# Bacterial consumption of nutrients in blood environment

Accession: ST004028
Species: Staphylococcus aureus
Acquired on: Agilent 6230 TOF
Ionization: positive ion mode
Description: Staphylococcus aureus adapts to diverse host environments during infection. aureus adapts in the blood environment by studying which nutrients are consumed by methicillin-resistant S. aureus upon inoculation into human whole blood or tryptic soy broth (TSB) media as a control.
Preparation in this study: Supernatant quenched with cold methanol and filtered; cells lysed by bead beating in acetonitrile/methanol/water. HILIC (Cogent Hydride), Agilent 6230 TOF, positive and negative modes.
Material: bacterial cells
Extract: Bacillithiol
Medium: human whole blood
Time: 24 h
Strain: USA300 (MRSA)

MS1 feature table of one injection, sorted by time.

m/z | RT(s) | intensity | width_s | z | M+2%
279.138 | 1409 | 2.2e4 | 41 | - | -
161.130 | 1412 | 2.0e4 | 27 | - | -
281.146 | 1412 | 1.6e4 | 32 | - | -
127.069 | 1413 | 3.7e4 | 350 | - | -
232.152 | 1413 | 9.0e3 | 9 | - | -
246.068 | 1414 | 2.4e4 | 17 | - | -
199.084 | 1414 | 1.5e4 | 10 | - | -
192.068 | 1415 | 1.4e4 | 20 | - | -
192.122 | 1416 | 1.3e4 | 35 | - | -
254.116 | 1416 | 1.1e4 | 15 | - | -
159.018 | 1417 | 1.8e4 | 14 | - | -
322.185 | 1417 | 1.5e4 | 17 | - | -
351.175 | 1417 | 1.2e4 | 9 | - | -
219.056 | 1417 | 1.1e4 | 21 | - | -
270.117 | 1418 | 1.2e4 | 18 | - | -
246.075 | 1419 | 2.5e4 | 5 | - | -
327.141 | 1419 | 2.3e4 | 126 | - | -
248.087 | 1419 | 1.6e4 | 37 | - | -
299.109 | 1419 | 8.0e3 | 10 | - | -
200.037 | 1420 | 1.6e4 | 5 | - | -
189.063 | 1420 | 1.0e4 | 18 | - | -
234.114 | 1422 | 1.4e4 | 18 | - | -
254.119 | 1422 | 1.1e4 | 27 | - | -
199.092 | 1424 | 1.5e4 | 9 | - | -
256.119 | 1424 | 9.1e3 | 10 | - | -
212.105 | 1425 | 9.7e3 | 19 | - | -
219.136 | 1428 | 8.0e3 | 8 | - | -
278.194 | 1429 | 1.7e4 | 10 | - | -
147.005 | 1432 | 9.2e3 | 25 | - | -
276.089 | 1433 | 1.1e4 | 31 | - | -
